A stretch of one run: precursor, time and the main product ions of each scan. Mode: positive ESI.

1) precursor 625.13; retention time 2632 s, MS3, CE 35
#|mass/charge|Height
1|316.207|12
2|461.548|15
3|467.530|23
4|531.882|11
5|540.876|100
6|541.482|34
7|589.710|35
8|607.502|10
9|608.591|10
10|616.094|64

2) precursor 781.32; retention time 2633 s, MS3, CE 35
#|mass/charge|Height
1|574.142|13
2|580.508|8
3|630.133|18
4|687.450|29
5|688.289|10
6|696.184|100
7|701.374|4
8|715.299|32
9|731.766|4
10|772.412|11

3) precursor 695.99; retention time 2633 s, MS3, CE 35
#|mass/charge|Height
1|507.894|20
2|565.313|18
3|570.400|15
4|573.894|100
5|574.544|45
6|580.724|18
7|629.885|60
8|630.539|36
9|674.585|12
10|687.709|44

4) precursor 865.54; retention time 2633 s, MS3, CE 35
#|mass/charge|Height
1|621.448|4
2|837.520|100
3|848.596|5

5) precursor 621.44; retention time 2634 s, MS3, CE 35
#|mass/charge|Height
1|534.555|8
2|549.415|10
3|550.455|9
4|593.460|100
5|604.491|11

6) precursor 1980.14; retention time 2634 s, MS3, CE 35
#|mass/charge|Height
1|1906.263|91
2|1912.623|100
3|1916.568|52
4|1951.624|58
5|1956.844|31
6|1958.687|30
7|1965.971|87
8|1968.931|56
9|1969.743|62
10|1976.035|32

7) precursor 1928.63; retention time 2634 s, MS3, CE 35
#|mass/charge|Height
1|1834.413|57
2|1863.455|61
3|1870.948|100
4|1872.732|38
5|1888.375|81
6|1900.228|61
7|1904.069|49
8|1908.942|36
9|1920.969|62
10|1923.572|74

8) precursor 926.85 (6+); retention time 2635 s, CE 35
#|mass/charge|Height
1|682.423|100
2|1952.158|48
3|1965.865|50
4|1975.958|25
5|1977.207|29
6|1977.976|46
7|1984.583|30
8|1988.930|56
9|1993.751|89
10|1994.661|23

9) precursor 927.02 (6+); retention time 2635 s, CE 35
#|mass/charge|Height
1|682.477|100
2|850.350|36
3|871.624|33
4|981.797|58
5|1949.713|97
6|1952.121|38
7|1973.077|44
8|1981.760|32
9|1986.852|49
10|1997.307|38

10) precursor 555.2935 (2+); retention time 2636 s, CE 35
#|mass/charge|Height
1|245.136|24
2|481.834|7
3|489.275|16
4|522.418|8
5|621.519|34
6|865.556|100
7|866.538|12

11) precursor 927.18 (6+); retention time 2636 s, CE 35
#|mass/charge|Height
1|682.524|72
2|736.818|52
3|850.397|83
4|871.845|88
5|981.970|100
6|988.368|41
7|1015.907|51
8|1904.445|55
9|1994.097|37
10|1998.829|59

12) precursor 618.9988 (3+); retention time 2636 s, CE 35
#|mass/charge|Height
1|267.274|6
2|295.017|20
3|394.149|8
4|465.315|8
5|696.025|68
6|696.660|39
7|731.714|59
8|732.657|7
9|781.048|100
10|781.659|70

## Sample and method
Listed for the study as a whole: food metagenome, blank sample
MS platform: LTQ-FT (Thermo Fisher Scientific)
Run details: organism: food metagenome; food: Cheese (Parmesan)
Dataset: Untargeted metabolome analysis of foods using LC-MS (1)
